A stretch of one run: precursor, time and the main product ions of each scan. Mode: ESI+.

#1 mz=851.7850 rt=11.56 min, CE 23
MZ	I(rel)
141.992	29
552.503	195
566.519	999
567.522	54
569.458	30
575.505	31
580.534	728
581.539	47
583.468	110
594.551	29
595.532	29
597.487	75
608.567	60
699.158	30

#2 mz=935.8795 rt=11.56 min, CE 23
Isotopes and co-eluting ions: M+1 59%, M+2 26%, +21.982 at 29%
MZ	I(rel)
102.128	999
190.961	46
334.146	48
349.292	45
487.382	44
556.630	50
767.080	48

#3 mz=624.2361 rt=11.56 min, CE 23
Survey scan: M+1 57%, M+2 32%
MZ	I(rel)
75.123	747
75.466	750
132.391	978
148.506	827
174.540	845
178.463	946
221.083	911
296.377	778
369.123	857
458.082	999

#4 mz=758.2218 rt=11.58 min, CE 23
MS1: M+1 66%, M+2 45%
MZ	I(rel)
149.045	136
184.074	126
221.085	173
225.043	99
239.095	211
281.051	328
295.104	80
299.062	999
341.019	110
355.070	398
359.029	328
415.037	409
429.088	588
503.107	552

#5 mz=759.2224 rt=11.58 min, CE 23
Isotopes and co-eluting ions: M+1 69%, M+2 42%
MZ	I(rel)
184.073	370
281.051	415
282.052	210
299.062	999
300.061	475
355.070	330
356.071	237
359.029	286
415.038	431
416.038	478
429.088	400
430.090	512
503.108	248
504.107	570

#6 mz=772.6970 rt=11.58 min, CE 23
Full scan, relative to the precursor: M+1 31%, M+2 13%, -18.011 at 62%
MZ	I(rel)
162.067	252
184.074	999
217.152	204
221.085	274
239.097	294
273.122	229
295.104	234
317.824	233
369.123	322

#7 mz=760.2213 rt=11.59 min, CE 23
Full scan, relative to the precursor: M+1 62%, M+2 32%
MZ	I(rel)
184.073	999
281.052	214
299.061	724
300.062	304
301.059	484
355.071	223
357.068	324
359.029	214
415.038	225
417.035	237
429.089	284
431.086	437
504.109	241
505.106	623

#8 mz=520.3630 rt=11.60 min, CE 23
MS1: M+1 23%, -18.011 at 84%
MZ	I(rel)
103.911	802
193.848	753
300.064	999
358.887	813
456.856	746

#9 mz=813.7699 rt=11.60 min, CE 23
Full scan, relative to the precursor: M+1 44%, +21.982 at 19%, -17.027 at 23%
MZ	I(rel)
184.074	73
423.316	56
452.162	59
514.487	203
526.488	777
528.504	455
540.503	460
542.519	536
557.456	64
568.535	999
582.550	88
585.483	83
596.566	248
621.090	51

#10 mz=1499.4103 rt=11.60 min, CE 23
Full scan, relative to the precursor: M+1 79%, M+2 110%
MZ	I(rel)
221.084	685
222.084	138
225.043	343
239.095	341
281.051	297
295.103	256
299.062	766
341.019	174
355.070	999
356.071	409
359.029	317
415.037	372
429.087	599
431.089	150

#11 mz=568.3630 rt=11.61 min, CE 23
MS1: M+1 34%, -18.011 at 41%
MZ	I(rel)
60.069	865
143.834	775
152.908	738
152.915	772
155.816	710
191.014	705
483.271	924
542.769	999

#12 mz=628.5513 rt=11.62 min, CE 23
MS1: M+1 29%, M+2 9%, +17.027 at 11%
MZ	I(rel)
82.429	786
91.052	986
134.385	835
165.492	999
189.220	879
267.210	910

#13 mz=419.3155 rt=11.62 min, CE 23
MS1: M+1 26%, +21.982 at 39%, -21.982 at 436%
MZ	I(rel)
69.981	892
126.839	999
158.925	933
231.151	850
284.027	954
363.174	855
386.869	840

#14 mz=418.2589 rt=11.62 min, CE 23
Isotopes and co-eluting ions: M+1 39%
MZ	I(rel)
53.121	839
53.195	995
65.601	866
67.239	941
73.506	907
77.219	765
81.558	781
82.893	794
87.455	877
87.481	778
120.735	985
123.697	831
191.313	860
255.576	999

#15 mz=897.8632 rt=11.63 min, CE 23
MZ	I(rel)
95.086	29
102.128	235
261.221	26
263.238	42
264.241	27
576.507	20
597.489	53
598.491	131
599.503	431
600.506	999
601.518	114
602.521	147
862.734	21
880.748	78

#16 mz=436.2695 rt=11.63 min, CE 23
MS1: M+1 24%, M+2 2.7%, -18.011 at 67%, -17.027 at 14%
MZ	I(rel)
65.024	830
123.896	907
214.031	745
348.835	999
396.910	843

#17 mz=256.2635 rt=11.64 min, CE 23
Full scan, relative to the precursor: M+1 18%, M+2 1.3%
MZ	I(rel)
256.263	999

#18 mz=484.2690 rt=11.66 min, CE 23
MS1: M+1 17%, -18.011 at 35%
MZ	I(rel)
81.889	63
89.060	129
111.876	64
133.086	75
198.887	67
284.768	71
399.178	138
484.276	999

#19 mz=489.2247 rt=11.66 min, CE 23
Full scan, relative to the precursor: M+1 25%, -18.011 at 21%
MZ	I(rel)
61.981	14
108.883	12
133.990	14
161.067	14
280.263	11
377.188	26
433.251	17
489.225	999

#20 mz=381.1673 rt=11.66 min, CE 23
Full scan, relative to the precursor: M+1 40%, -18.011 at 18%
MZ	I(rel)
352.814	11
381.167	999

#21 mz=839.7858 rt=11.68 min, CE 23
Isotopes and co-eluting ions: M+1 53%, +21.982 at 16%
MZ	I(rel)
540.504	734
552.503	420
554.519	999
557.455	47
566.519	365
567.523	47
568.534	846
569.537	45
571.469	100
580.534	111
582.550	61
594.549	484
596.565	144
611.503	65

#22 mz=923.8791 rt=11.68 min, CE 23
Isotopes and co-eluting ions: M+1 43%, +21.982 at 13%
MZ	I(rel)
102.128	999
141.157	32
144.038	30
168.810	30
200.021	36
808.716	36

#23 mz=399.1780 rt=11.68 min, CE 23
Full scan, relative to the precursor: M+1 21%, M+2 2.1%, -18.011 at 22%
MZ	I(rel)
116.107	10
134.118	15
380.354	7
381.355	8
399.178	999

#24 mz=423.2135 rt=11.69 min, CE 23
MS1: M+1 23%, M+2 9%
MZ	I(rel)
89.060	16
90.871	15
379.973	16
423.214	999

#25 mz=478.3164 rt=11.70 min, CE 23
MZ	I(rel)
138.178	780
179.191	920
188.946	872
374.781	999

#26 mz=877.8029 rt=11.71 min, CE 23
MZ	I(rel)
566.517	401
575.501	227
578.518	245
580.535	653
592.535	999
594.550	167
597.485	879
606.551	308
621.487	436

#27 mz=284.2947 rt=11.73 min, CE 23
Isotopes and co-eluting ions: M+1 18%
MZ	I(rel)
284.295	999

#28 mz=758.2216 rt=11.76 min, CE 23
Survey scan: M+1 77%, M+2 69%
MZ	I(rel)
149.045	109
167.056	121
184.073	121
221.084	148
239.095	193
281.051	402
295.105	97
299.062	999
341.018	151
355.070	399
359.028	332
415.036	375
429.088	602
503.107	496

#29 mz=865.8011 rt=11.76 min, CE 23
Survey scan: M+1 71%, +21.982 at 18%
MZ	I(rel)
251.236	18
330.306	16
445.983	12
537.507	12
552.504	19
566.519	265
567.522	17
575.502	21
580.534	999
581.538	29
583.470	31
594.550	238
597.485	53
611.502	34

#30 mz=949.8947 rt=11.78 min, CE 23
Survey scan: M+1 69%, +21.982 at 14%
MZ	I(rel)
102.128	999
107.963	21
162.158	21
172.862	20
202.089	36
206.140	27
212.971	21
228.940	23
326.749	23
352.998	20
491.296	25
708.758	21

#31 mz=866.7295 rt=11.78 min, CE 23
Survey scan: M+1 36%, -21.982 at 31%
MZ	I(rel)
102.128	6
566.519	38
567.522	54
576.506	7
580.534	133
581.537	223
582.541	5
584.472	10
594.550	29
595.553	72
597.485	13
598.489	24
612.505	10
866.729	999

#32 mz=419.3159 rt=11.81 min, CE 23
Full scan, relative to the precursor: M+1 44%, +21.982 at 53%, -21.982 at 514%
MZ	I(rel)
91.000	877
96.941	969
264.025	999
398.297	933

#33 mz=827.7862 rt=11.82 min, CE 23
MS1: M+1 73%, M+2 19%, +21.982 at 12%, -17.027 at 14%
MZ	I(rel)
404.048	24
528.503	154
540.503	950
542.518	801
545.452	28
554.519	193
556.536	75
557.454	31
559.470	31
568.533	63
571.467	54
582.550	999
583.550	39
599.500	47

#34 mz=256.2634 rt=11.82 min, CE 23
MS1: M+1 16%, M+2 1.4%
MZ	I(rel)
256.186	7
256.263	999

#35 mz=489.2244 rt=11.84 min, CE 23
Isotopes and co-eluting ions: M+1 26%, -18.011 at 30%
MZ	I(rel)
135.979	13
139.949	14
225.850	13
257.778	15
266.831	19
418.997	18
425.297	12
433.251	39
489.225	999

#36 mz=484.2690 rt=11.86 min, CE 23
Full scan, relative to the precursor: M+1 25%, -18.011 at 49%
MZ	I(rel)
60.071	72
72.022	65
80.016	65
89.060	85
113.112	75
133.085	154
171.876	69
177.112	94
240.791	78
294.060	69
327.200	95
399.178	166
467.359	199
484.275	999

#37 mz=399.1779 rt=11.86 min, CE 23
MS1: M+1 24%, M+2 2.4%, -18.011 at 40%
MZ	I(rel)
116.107	15
128.115	5
134.118	11
380.352	12
381.355	11
399.178	999

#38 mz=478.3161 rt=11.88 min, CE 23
MZ	I(rel)
80.043	925
89.910	895
92.920	999
201.176	798
234.282	819
323.348	800
375.788	811
458.161	881

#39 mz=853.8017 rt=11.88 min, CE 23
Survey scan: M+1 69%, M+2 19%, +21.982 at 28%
MZ	I(rel)
540.503	42
554.518	275
566.518	627
567.524	43
568.534	999
569.537	27
571.468	30
580.534	288
582.550	671
583.551	29
594.552	30
597.486	83
599.499	25
608.565	141

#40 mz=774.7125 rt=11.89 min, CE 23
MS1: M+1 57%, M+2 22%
MZ	I(rel)
102.128	960
184.074	999
198.120	356
202.846	353
260.106	308
262.960	271
288.134	311
513.962	267
611.065	278

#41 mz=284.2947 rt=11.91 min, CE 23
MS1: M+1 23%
MZ	I(rel)
284.295	999

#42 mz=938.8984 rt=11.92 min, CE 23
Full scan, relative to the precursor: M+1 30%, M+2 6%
MZ	I(rel)
102.128	999
103.131	110
107.967	20
131.996	19
540.238	19
566.553	18
712.077	20
853.724	79
854.732	35
870.755	23

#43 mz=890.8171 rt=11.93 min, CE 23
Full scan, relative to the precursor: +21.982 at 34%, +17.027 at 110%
MZ	I(rel)
147.977	53
328.997	61
330.305	74
348.955	51
457.060	55
580.534	733
592.534	519
594.551	522
597.483	73
606.550	999
608.565	72
611.497	85
620.565	232
623.504	133

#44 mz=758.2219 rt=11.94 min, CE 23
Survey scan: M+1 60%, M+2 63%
MZ	I(rel)
149.045	121
184.074	119
221.084	141
225.043	108
239.095	140
281.051	340
299.062	999
341.018	142
355.069	431
359.028	363
415.036	424
429.088	491
503.107	590
758.226	101

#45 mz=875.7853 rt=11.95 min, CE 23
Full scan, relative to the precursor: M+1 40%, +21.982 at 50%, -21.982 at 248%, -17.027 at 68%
MZ	I(rel)
189.785	25
212.215	30
566.519	28
575.503	407
576.507	999
577.516	191
578.522	300
589.519	183
590.523	412
601.520	145
602.522	317
603.534	120
604.539	274
858.763	35

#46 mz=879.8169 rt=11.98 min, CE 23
MZ	I(rel)
566.519	73
575.502	33
580.534	705
581.536	38
582.548	22
594.550	999
595.555	29
597.484	100
599.501	48
608.565	138
611.499	64
623.500	25

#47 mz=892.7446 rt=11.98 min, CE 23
MZ	I(rel)
287.737	11
528.434	12
580.534	33
581.539	48
592.534	29
593.539	44
594.552	25
595.554	29
605.538	14
606.549	44
607.553	84
621.568	21
635.221	12
892.745	999

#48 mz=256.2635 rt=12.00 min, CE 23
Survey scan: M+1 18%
MZ	I(rel)
256.185	9
256.263	999

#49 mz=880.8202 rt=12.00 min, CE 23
MZ	I(rel)
567.521	45
576.505	46
580.534	365
581.538	606
583.555	56
594.550	551
595.554	999
597.487	54
598.489	178
600.502	52
608.566	66
609.569	121
611.499	51
612.504	98

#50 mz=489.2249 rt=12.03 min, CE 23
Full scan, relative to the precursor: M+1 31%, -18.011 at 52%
MZ	I(rel)
154.849	17
164.868	14
277.932	14
325.290	13
375.456	13
377.188	21
381.123	15
400.985	14
433.252	36
489.225	999

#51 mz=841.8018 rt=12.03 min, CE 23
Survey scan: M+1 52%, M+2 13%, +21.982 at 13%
MZ	I(rel)
528.503	32
542.519	479
554.519	999
555.523	45
556.535	349
559.468	37
568.534	641
570.550	258
571.469	53
582.550	171
585.487	42
596.566	597
597.568	46
613.517	38

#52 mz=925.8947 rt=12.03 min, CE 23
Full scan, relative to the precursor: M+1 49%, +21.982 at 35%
MZ	I(rel)
102.128	999
204.811	30
576.508	36
577.515	38
578.522	60
587.501	31
588.509	103
625.520	32
626.524	43
627.537	37
628.539	94
640.537	71
654.553	49
737.454	31

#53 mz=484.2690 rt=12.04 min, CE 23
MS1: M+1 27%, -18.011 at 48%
MZ	I(rel)
70.022	83
89.060	103
90.996	92
133.086	138
149.107	82
163.869	103
167.196	91
191.126	87
327.202	118
399.179	140
467.357	211
484.275	999

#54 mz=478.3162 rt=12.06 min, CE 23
MZ	I(rel)
69.008	836
77.013	924
136.967	863
149.881	838
189.242	801
257.179	786
270.781	999
277.152	781
280.182	826
347.709	936

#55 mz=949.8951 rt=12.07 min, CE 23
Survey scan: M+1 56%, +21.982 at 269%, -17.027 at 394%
MZ	I(rel)
102.128	639
246.229	193
476.407	198
604.539	411
881.749	999

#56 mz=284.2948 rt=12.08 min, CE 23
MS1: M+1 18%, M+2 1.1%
MZ	I(rel)
284.295	999

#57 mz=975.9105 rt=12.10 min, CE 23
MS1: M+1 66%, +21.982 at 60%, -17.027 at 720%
MZ	I(rel)
102.128	999
139.097	28
185.048	23
255.180	21
548.581	22
611.966	24
702.930	23
730.353	23
773.185	23
907.763	39
929.261	23

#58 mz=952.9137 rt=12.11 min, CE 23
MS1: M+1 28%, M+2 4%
MZ	I(rel)
102.128	999
103.131	108
170.821	14
195.772	14
197.807	13
248.045	13
677.373	12
867.742	30
884.774	16
885.244	12
942.400	14

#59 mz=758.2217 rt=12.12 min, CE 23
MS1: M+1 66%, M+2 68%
MZ	I(rel)
149.045	112
184.073	119
221.084	151
225.043	92
239.095	158
281.051	345
295.103	99
299.062	999
341.018	122
355.070	407
359.028	344
415.037	372
429.089	623
503.106	562

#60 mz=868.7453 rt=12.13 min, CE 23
MZ	I(rel)
251.237	11
568.535	63
569.538	94
580.534	142
581.538	214
582.550	249
583.553	385
594.551	19
595.552	48
596.566	38
597.569	47
598.490	9
600.506	15
868.745	999

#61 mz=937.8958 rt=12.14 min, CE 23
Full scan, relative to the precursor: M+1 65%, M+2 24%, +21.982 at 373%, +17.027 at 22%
MZ	I(rel)
102.128	478
149.835	283
215.985	293
257.226	327
277.915	330
279.789	291
339.835	282
520.275	341
628.540	728
862.551	344
869.749	999
879.737	544

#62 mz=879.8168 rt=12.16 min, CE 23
MZ	I(rel)
330.305	141
542.517	247
568.534	334
580.534	445
582.549	733
592.534	752
594.548	999
596.564	292
597.483	247
599.500	182
606.551	184
608.564	143
611.500	191
623.499	205

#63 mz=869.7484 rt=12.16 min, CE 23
MZ	I(rel)
568.532	21
569.538	46
570.541	30
580.534	33
581.537	117
582.544	158
583.553	210
584.557	161
595.552	14
596.560	28
597.570	28
598.572	21
601.506	11
869.749	999

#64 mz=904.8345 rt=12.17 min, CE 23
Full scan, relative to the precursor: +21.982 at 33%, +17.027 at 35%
MZ	I(rel)
102.128	254
374.705	234
594.551	511
601.519	325
603.527	472
604.532	648
605.539	589
606.549	678
619.561	259
620.565	326
621.484	244
623.503	999
624.507	372
625.514	568

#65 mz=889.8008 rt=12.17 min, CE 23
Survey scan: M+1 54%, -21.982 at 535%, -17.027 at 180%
MZ	I(rel)
265.253	24
339.291	23
562.493	29
575.503	72
576.507	198
589.519	319
590.523	999
591.526	42
602.519	23
603.534	217
604.538	725
605.541	23
618.552	90
627.627	21

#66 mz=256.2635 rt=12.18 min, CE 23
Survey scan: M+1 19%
MZ	I(rel)
256.187	8
256.263	999

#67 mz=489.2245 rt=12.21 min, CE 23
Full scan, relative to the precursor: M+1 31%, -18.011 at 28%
MZ	I(rel)
59.964	14
129.033	12
302.982	14
330.759	14
377.192	14
418.995	21
433.250	28
489.225	999

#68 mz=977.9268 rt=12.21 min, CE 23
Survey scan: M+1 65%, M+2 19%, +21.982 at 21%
MZ	I(rel)
102.128	999
707.146	21
751.915	19
893.757	24
909.742	21

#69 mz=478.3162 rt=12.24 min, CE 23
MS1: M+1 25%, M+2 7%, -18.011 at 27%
MZ	I(rel)
51.050	842
56.010	856
167.801	953
177.959	853
278.185	999
391.372	919

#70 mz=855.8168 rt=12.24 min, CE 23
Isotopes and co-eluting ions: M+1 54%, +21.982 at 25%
MZ	I(rel)
542.516	29
556.534	118
568.534	999
569.538	42
570.550	577
573.486	58
577.517	43
582.550	660
583.553	37
584.566	124
585.484	43
596.565	36
599.501	156
610.581	36

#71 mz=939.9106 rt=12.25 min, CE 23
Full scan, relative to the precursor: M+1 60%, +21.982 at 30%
MZ	I(rel)
102.128	999
111.994	20
435.433	21
576.508	31
602.524	80
627.537	28
628.539	51
640.537	36
642.556	32
654.554	78
668.572	26
850.781	21
853.539	25
855.745	27

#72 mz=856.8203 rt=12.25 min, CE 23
MZ	I(rel)
556.535	70
557.536	128
568.535	427
569.538	999
570.550	300
571.553	538
578.521	57
582.550	343
583.553	633
584.565	64
585.569	144
586.488	66
599.500	76
600.503	199

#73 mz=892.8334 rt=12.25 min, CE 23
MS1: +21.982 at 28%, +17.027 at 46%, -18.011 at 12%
MZ	I(rel)
274.873	171
311.176	200
580.533	306
582.552	373
592.530	170
593.541	587
594.551	925
596.564	276
605.545	270
606.550	576
607.555	719
608.565	999
625.517	257
642.346	173

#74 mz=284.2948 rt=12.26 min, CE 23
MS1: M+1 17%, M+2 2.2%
MZ	I(rel)
284.295	999

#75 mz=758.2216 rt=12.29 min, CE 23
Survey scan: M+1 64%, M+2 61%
MZ	I(rel)
149.045	111
167.056	138
184.074	133
221.085	128
239.095	181
281.051	296
295.104	104
299.062	999
355.070	427
359.028	382
415.037	365
429.089	667
503.108	532
758.222	110

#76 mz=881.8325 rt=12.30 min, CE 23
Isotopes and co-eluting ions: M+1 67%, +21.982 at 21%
MZ	I(rel)
568.535	96
577.517	37
582.550	999
583.553	32
594.550	909
595.555	43
596.566	809
597.569	29
599.501	154
608.566	108
610.581	50
611.501	29
625.516	76

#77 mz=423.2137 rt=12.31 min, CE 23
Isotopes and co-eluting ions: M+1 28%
MZ	I(rel)
61.949	15
89.060	30
139.942	15
255.852	15
354.674	15
423.214	999

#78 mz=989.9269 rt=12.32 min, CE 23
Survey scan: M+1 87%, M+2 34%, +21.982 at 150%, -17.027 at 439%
MZ	I(rel)
170.054	807
220.036	745
338.033	729
358.851	764
621.140	999
751.090	980
931.775	836

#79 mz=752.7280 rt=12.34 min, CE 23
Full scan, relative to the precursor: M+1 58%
MZ	I(rel)
86.074	460
102.128	517
106.967	521
110.075	478
167.063	459
184.073	999
209.117	959
222.773	468
277.754	436
285.766	455
567.527	520
575.464	528

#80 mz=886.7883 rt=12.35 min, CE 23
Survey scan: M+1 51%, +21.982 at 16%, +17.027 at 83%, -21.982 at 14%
MZ	I(rel)
604.532	16
616.531	20
618.546	18
886.787	999

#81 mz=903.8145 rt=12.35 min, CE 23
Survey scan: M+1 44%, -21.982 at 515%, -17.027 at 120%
MZ	I(rel)
265.253	41
339.288	31
448.017	20
496.594	18
602.519	61
603.533	523
604.537	999
605.541	44
606.548	45
611.530	19
618.551	44
645.159	26

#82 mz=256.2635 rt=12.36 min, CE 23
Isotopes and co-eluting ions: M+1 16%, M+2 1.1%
MZ	I(rel)
256.263	999

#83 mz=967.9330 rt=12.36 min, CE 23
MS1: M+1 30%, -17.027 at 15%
MZ	I(rel)
102.128	999
103.131	164
149.927	40
260.247	40
371.658	44
376.682	40
445.753	40
797.413	41
882.760	310
883.768	55
899.823	40

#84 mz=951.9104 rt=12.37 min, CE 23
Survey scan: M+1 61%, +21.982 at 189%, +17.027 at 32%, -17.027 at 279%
MZ	I(rel)
102.128	299
116.012	150
160.831	141
415.365	148
606.554	480
758.629	150
777.015	170
883.761	999
884.772	199

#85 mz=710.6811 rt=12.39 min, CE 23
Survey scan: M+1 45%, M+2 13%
MZ	I(rel)
202.203	835
212.240	869
221.222	999
354.740	964
458.837	940
650.553	972

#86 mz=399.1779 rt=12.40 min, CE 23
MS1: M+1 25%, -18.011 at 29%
MZ	I(rel)
116.107	13
134.118	21
380.353	6
381.356	8
399.178	999

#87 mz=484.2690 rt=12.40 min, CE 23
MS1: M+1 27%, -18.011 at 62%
MZ	I(rel)
53.898	85
89.059	76
133.086	113
150.950	68
399.177	183
467.359	199
484.274	999

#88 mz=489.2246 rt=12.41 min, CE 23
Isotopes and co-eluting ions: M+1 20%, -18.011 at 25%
MZ	I(rel)
108.948	13
109.062	13
250.244	13
322.891	14
335.923	14
377.190	22
418.996	19
423.811	14
433.251	37
489.225	999

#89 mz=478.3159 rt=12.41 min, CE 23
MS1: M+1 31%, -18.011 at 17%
MZ	I(rel)
64.631	700
83.229	795
93.584	999
116.343	846
129.433	724
138.475	828
177.458	789
191.763	855
212.970	838
280.380	749
342.682	690
355.126	822

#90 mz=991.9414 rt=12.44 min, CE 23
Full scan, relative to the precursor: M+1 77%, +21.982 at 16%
MZ	I(rel)
146.902	181
169.830	203
230.825	208
249.177	207
356.268	241
550.898	239
574.043	222
636.009	219
639.929	204
907.771	999
939.747	248

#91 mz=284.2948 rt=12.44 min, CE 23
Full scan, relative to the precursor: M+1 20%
MZ	I(rel)
284.295	999

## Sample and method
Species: Homo sapiens
Mass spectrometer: Thermo Orbitrap Exploris 240
Material: cultured fibroblast cells
Time: 72 hours post infection
Treatment: mock infection
Strain: HFF-hTERT fibroblasts
Run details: infection status: Uninfected; chromatography: Reversed phase; Phenomenex Kinetex C18 (100 x 2.1mm,2.6um)
Title: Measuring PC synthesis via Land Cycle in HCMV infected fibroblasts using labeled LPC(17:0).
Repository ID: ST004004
